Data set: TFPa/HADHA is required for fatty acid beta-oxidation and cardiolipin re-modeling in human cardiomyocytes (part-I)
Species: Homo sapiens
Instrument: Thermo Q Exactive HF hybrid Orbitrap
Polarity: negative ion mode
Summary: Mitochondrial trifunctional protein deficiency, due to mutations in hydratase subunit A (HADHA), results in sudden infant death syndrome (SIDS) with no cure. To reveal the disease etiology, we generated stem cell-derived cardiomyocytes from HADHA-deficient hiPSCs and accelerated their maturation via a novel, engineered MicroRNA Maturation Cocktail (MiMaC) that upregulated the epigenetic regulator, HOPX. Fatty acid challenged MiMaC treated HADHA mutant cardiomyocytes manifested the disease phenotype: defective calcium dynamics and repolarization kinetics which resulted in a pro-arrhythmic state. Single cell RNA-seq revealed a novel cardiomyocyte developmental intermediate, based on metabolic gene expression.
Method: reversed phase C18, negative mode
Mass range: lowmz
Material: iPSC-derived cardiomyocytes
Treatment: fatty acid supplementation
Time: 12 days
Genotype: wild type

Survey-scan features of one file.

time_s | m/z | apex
210 | 143.990 | 1.7e5
210 | 121.943 | 1.3e5
211 | 127.000 | 1.0e6
211 | 423.327 | 2.0e5
211 | 115.919 | 9.2e5
211 | 368.247 | 2.9e5
211 | 212.100 | 1.2e5
212 | 212.128 | 4.1e5
212 | 211.229 | 1.5e5
212 | 395.266 | 1.4e5
212 | 220.020 | 1.2e5
212 | 107.024 | 1.9e5
213 | 127.000 | 9.1e5
213 | 159.975 | 7.2e5
213 | 481.331 | 2.5e5
213 | 635.411 | 2.2e5
213 | 403.343 | 1.4e5
213 | 899.507 | 1.3e5
213 | 108.019 | 1.2e5
213 | 607.422 | 2.7e5
213 | 583.377 | 1.4e5
213 | 439.284 | 1.2e5
214 | 212.056 | 2.4e5
214 | 212.021 | 6.2e5
215 | 505.391 | 7.7e5
215 | 742.504 | 3.8e5
215 | 212.052 | 1.3e5
216 | 212.065 | 8.4e5
216 | 843.519 | 2.8e5
216 | 133.040 | 1.3e5
216 | 851.462 | 2.7e5
216 | 861.492 | 2.4e5
216 | 198.376 | 1.4e5
216 | 875.507 | 5.8e5
216 | 878.480 | 1.6e5
216 | 957.510 | 1.4e5
217 | 638.420 | 2.7e5
217 | 139.006 | 3.6e5
217 | 675.391 | 1.2e5
218 | 396.348 | 2.6e5
218 | 344.136 | 5.2e5
218 | 451.311 | 1.3e5
219 | 212.131 | 8.4e5
219 | 459.327 | 5.5e5
219 | 450.315 | 4.8e5
219 | 192.376 | 4.1e5
219 | 302.089 | 2.2e5
219 | 192.381 | 2.1e5
219 | 192.627 | 2.1e5
219 | 420.323 | 1.6e5
219 | 135.894 | 1.5e5
219 | 933.511 | 1.5e5
219 | 405.304 | 1.3e5
219 | 239.059 | 9.1e5
219 | 136.890 | 5.8e5
219 | 729.179 | 5.0e5
219 | 730.180 | 4.6e5
219 | 827.462 | 3.5e5
219 | 837.491 | 3.5e5
219 | 149.008 | 2.1e5
219 | 118.003 | 2.0e5
219 | 298.130 | 1.7e5
219 | 167.036 | 1.6e5
219 | 339.200 | 1.5e5
219 | 465.326 | 1.3e5
219 | 132.899 | 1.2e5
220 | 166.040 | 2.9e5
220 | 223.028 | 2.0e5
220 | 357.301 | 1.9e5
220 | 102.931 | 1.6e5
220 | 171.067 | 1.5e5
220 | 212.097 | 1.4e5
220 | 121.028 | 1.4e5
220 | 459.348 | 3.4e5
220 | 854.481 | 2.7e5
220 | 855.505 | 2.4e5
220 | 114.935 | 2.4e5
220 | 640.436 | 1.8e5
221 | 215.897 | 1.4e5
222 | 212.021 | 7.1e5
222 | 212.134 | 6.1e5
222 | 1167.701 | 3.8e5
222 | 122.035 | 2.1e5
222 | 115.919 | 1.0e6
222 | 211.227 | 1.8e5
222 | 212.928 | 1.8e5
222 | 117.927 | 1.4e5
222 | 208.354 | 1.2e5
222 | 116.927 | 9.2e5
222 | 843.519 | 3.7e5
222 | 743.488 | 3.1e5
222 | 115.029 | 1.2e5
223 | 119.946 | 2.5e5
223 | 116.933 | 1.2e5
223 | 156.980 | 3.2e5
224 | 212.056 | 2.3e5
224 | 881.520 | 9.4e5
224 | 127.000 | 9.1e5
224 | 831.505 | 1.3e5
224 | 111.019 | 1.3e5
225 | 820.523 | 8.7e5
225 | 101.932 | 5.4e5
225 | 962.325 | 5.3e5
225 | 945.337 | 4.4e5
225 | 935.308 | 2.8e5
225 | 116.024 | 2.7e5
225 | 1059.315 | 2.1e5
225 | 493.361 | 1.3e5
225 | 212.016 | 7.4e5
225 | 877.522 | 2.7e5
225 | 853.478 | 1.2e5
225 | 901.523 | 1.2e5
226 | 508.350 | 2.0e5
226 | 215.900 | 1.4e5
227 | 116.927 | 8.2e5
227 | 394.263 | 5.6e5
227 | 857.520 | 5.2e5
227 | 719.488 | 3.6e5
227 | 716.432 | 2.7e5
227 | 619.444 | 1.5e5
227 | 139.006 | 2.9e5
227 | 757.917 | 1.4e5
227 | 675.390 | 1.3e5
228 | 212.052 | 1.6e5
229 | 116.927 | 9.1e5
229 | 220.020 | 1.3e5
229 | 146.965 | 8.8e5
229 | 845.535 | 8.3e5
229 | 198.059 | 1.6e5
230 | 116.971 | 1.4e5
230 | 777.578 | 1.3e5
230 | 212.134 | 5.8e5
230 | 363.327 | 4.4e5
230 | 243.953 | 1.8e5
230 | 116.920 | 1.6e5
230 | 793.504 | 1.2e5
231 | 122.035 | 2.2e5
231 | 101.932 | 4.8e5
231 | 803.463 | 1.8e5
231 | 115.919 | 9.0e5
231 | 827.507 | 3.4e5
232 | 525.380 | 6.6e5
232 | 539.396 | 5.2e5
232 | 877.523 | 4.7e5
232 | 136.890 | 4.3e5
232 | 160.973 | 1.9e5
232 | 863.507 | 1.7e5
232 | 903.540 | 1.6e5
232 | 895.445 | 1.5e5
232 | 198.880 | 1.3e5
233 | 853.478 | 1.7e5
233 | 880.496 | 1.5e5
233 | 212.097 | 1.3e5
233 | 211.229 | 2.3e5
233 | 112.984 | 2.2e5
235 | 437.400 | 2.8e5
235 | 856.496 | 1.7e5
235 | 212.133 | 6.5e5
235 | 442.398 | 3.6e5
235 | 192.885 | 3.0e5
235 | 193.136 | 1.4e5
235 | 359.154 | 1.3e5
235 | 255.073 | 1.2e5
236 | 853.522 | 1.0e6
236 | 192.880 | 5.8e5
236 | 141.000 | 5.0e5
236 | 839.506 | 3.7e5
236 | 193.130 | 2.6e5
236 | 345.138 | 1.4e5
236 | 793.501 | 1.2e5
236 | 694.503 | 3.0e5
236 | 829.478 | 2.4e5
236 | 107.024 | 2.1e5
236 | 935.526 | 1.3e5
236 | 921.509 | 1.1e5
237 | 537.380 | 4.0e5
237 | 523.364 | 3.5e5
237 | 148.051 | 1.8e5
237 | 135.894 | 1.7e5
237 | 171.067 | 1.2e5
237 | 211.226 | 1.2e5
237 | 120.056 | 4.5e5
237 | 114.935 | 1.8e5
237 | 368.247 | 1.5e5
237 | 907.535 | 1.3e5
238 | 369.241 | 1.9e5
238 | 807.504 | 7.1e5
238 | 215.896 | 1.4e5
239 | 925.508 | 2.6e5
239 | 288.031 | 1.6e5
239 | 939.523 | 8.5e5
239 | 847.550 | 3.8e5
239 | 139.006 | 3.4e5
239 | 590.420 | 3.0e5
239 | 459.327 | 2.0e5
239 | 214.386 | 1.9e5
239 | 871.550 | 1.5e5
239 | 303.233 | 1.5e5
239 | 957.445 | 6.6e5
239 | 214.380 | 3.7e5
239 | 212.056 | 2.3e5
239 | 915.479 | 1.8e5
239 | 214.631 | 1.8e5
240 | 212.927 | 2.2e5
240 | 211.228 | 2.1e5
240 | 114.935 | 2.0e5
240 | 212.097 | 1.6e5
240 | 212.019 | 8.2e5
241 | 212.016 | 7.2e5
241 | 122.968 | 2.0e5
241 | 473.283 | 1.4e5
242 | 965.539 | 8.0e5
242 | 212.128 | 5.0e5
242 | 311.169 | 1.6e5
242 | 915.524 | 1.4e5
242 | 658.400 | 1.3e5
242 | 782.499 | 4.1e5
242 | 897.461 | 3.4e5
242 | 592.435 | 3.3e5
242 | 221.135 | 1.6e5
242 | 339.200 | 1.4e5
242 | 420.323 | 1.4e5
243 | 983.461 | 6.9e5
243 | 220.884 | 3.7e5
243 | 951.523 | 2.4e5
243 | 220.891 | 1.9e5
243 | 359.153 | 1.5e5
243 | 212.059 | 3.8e5
243 | 156.056 | 2.0e5
243 | 465.327 | 1.3e5
244 | 733.552 | 3.2e5
244 | 223.028 | 8.5e5
244 | 803.198 | 5.1e5
244 | 313.078 | 4.4e5
244 | 240.058 | 4.2e5
244 | 241.056 | 2.5e5
244 | 941.494 | 2.3e5
244 | 166.040 | 1.9e5
244 | 149.009 | 1.5e5
244 | 468.406 | 1.2e5
245 | 115.075 | 1.2e5
245 | 212.015 | 5.7e5
245 | 117.927 | 1.1e5
245 | 115.919 | 8.0e5
245 | 116.927 | 7.5e5
245 | 808.515 | 4.4e5
246 | 758.499 | 7.8e5
246 | 158.938 | 1.7e5
246 | 345.316 | 1.4e5
246 | 211.230 | 1.5e5
247 | 909.551 | 9.1e5
247 | 116.927 | 7.6e5
247 | 769.504 | 6.3e5
247 | 721.504 | 5.1e5
247 | 212.134 | 5.0e5
247 | 941.539 | 3.3e5
247 | 847.551 | 1.7e5
247 | 917.494 | 1.5e5
247 | 873.567 | 1.2e5
247 | 212.131 | 8.4e5
247 | 111.019 | 1.3e5
248 | 212.128 | 5.6e5
248 | 368.247 | 2.0e5
248 | 481.331 | 1.7e5
248 | 445.354 | 1.1e5
249 | 745.552 | 5.8e5
249 | 279.233 | 2.0e5
249 | 208.351 | 1.5e5
249 | 784.514 | 4.6e5
249 | 114.935 | 2.2e5
249 | 735.523 | 1.4e5
249 | 736.515 | 3.5e5
249 | 393.295 | 2.2e5
249 | 795.519 | 2.1e5
250 | 501.380 | 6.2e5
250 | 212.128 | 5.8e5
250 | 212.090 | 4.7e5
250 | 212.055 | 2.5e5
250 | 212.097 | 1.9e5
250 | 359.153 | 1.4e5
250 | 379.269 | 1.4e5
250 | 311.295 | 1.2e5
251 | 433.336 | 7.7e5
251 | 331.267 | 3.6e5
251 | 369.241 | 3.2e5
251 | 202.987 | 2.7e5
251 | 142.019 | 2.6e5
251 | 199.170 | 2.6e5
251 | 657.203 | 2.5e5
251 | 393.285 | 2.4e5
251 | 829.523 | 2.1e5
251 | 414.169 | 1.9e5
251 | 672.416 | 1.7e5
251 | 508.376 | 1.6e5
251 | 103.043 | 1.5e5
251 | 186.880 | 1.5e5
251 | 637.175 | 1.5e5
251 | 141.052 | 1.5e5
251 | 258.252 | 1.4e5
251 | 136.051 | 1.3e5
251 | 379.280 | 1.3e5
251 | 387.150 | 1.3e5
251 | 815.506 | 1.2e5
251 | 405.304 | 1.2e5
251 | 367.244 | 9.4e5
251 | 394.263 | 6.3e5
251 | 930.353 | 5.3e5
251 | 139.006 | 4.5e5
251 | 112.984 | 3.2e5
251 | 298.130 | 2.2e5
251 | 561.305 | 1.6e5
251 | 188.971 | 1.4e5
251 | 805.478 | 1.3e5
251 | 586.328 | 1.3e5
251 | 171.102 | 1.3e5
251 | 559.309 | 1.3e5
251 | 253.217 | 1.2e5
251 | 194.905 | 1.2e5
251 | 183.067 | 1.2e5
252 | 212.017 | 8.0e5
252 | 212.134 | 4.4e5
252 | 119.946 | 2.9e5
252 | 867.541 | 2.1e5
252 | 208.353 | 1.4e5
252 | 297.244 | 1.3e5
252 | 766.504 | 3.4e5
252 | 215.896 | 1.4e5
253 | 843.540 | 1.0e6
253 | 871.535 | 5.1e5
253 | 445.369 | 4.7e5
253 | 771.519 | 4.0e5
253 | 142.040 | 2.0e5
253 | 114.935 | 2.1e5
254 | 212.925 | 1.8e5
254 | 212.052 | 1.5e5
254 | 887.558 | 3.9e5
254 | 841.523 | 2.7e5
254 | 772.521 | 1.8e5
254 | 117.045 | 1.6e5
255 | 1179.739 | 7.9e5
255 | 193.384 | 3.1e5
255 | 136.891 | 2.9e5
255 | 786.531 | 2.5e5
255 | 831.494 | 1.9e5
255 | 193.389 | 1.7e5
255 | 193.635 | 1.5e5
255 | 792.520 | 1.5e5
255 | 115.075 | 1.3e5
255 | 451.310 | 1.3e5
255 | 135.894 | 1.3e5
255 | 855.538 | 6.9e5
255 | 849.567 | 1.2e5
256 | 212.059 | 3.7e5
256 | 858.513 | 1.4e5
256 | 937.542 | 1.2e5
256 | 212.065 | 7.4e5
256 | 793.524 | 1.2e5
257 | 127.000 | 9.1e5
257 | 798.531 | 5.9e5
257 | 762.530 | 3.4e5
257 | 132.056 | 3.3e5
257 | 417.338 | 2.7e5
257 | 481.331 | 1.6e5
257 | 116.920 | 1.4e5
257 | 303.233 | 1.4e5
257 | 675.391 | 1.3e5
257 | 146.965 | 5.0e5
257 | 109.039 | 3.9e5
257 | 121.040 | 2.2e5
257 | 114.935 | 2.1e5
257 | 160.973 | 1.9e5
257 | 880.535 | 1.3e5
257 | 133.051 | 1.2e5
258 | 118.040 | 4.7e5
258 | 508.350 | 2.2e5
258 | 967.554 | 2.4e5
258 | 888.561 | 1.7e5
258 | 102.931 | 1.5e5
260 | 212.015 | 7.7e5
260 | 212.056 | 2.3e5
260 | 747.567 | 4.8e5
260 | 891.523 | 2.3e5
260 | 122.035 | 2.2e5
260 | 909.551 | 1.6e5
260 | 733.552 | 1.6e5
260 | 111.019 | 1.2e5
261 | 823.551 | 1.3e5
261 | 779.593 | 1.2e5
261 | 114.935 | 2.2e5
261 | 215.899 | 1.5e5
262 | 208.351 | 1.5e5
262 | 695.467 | 1.2e5
263 | 521.385 | 2.6e5
263 | 114.935 | 2.0e5
263 | 212.019 | 8.7e5
263 | 134.893 | 8.1e5
263 | 903.523 | 1.8e5
263 | 208.884 | 1.2e5
264 | 838.562 | 7.4e5
264 | 917.539 | 5.0e5
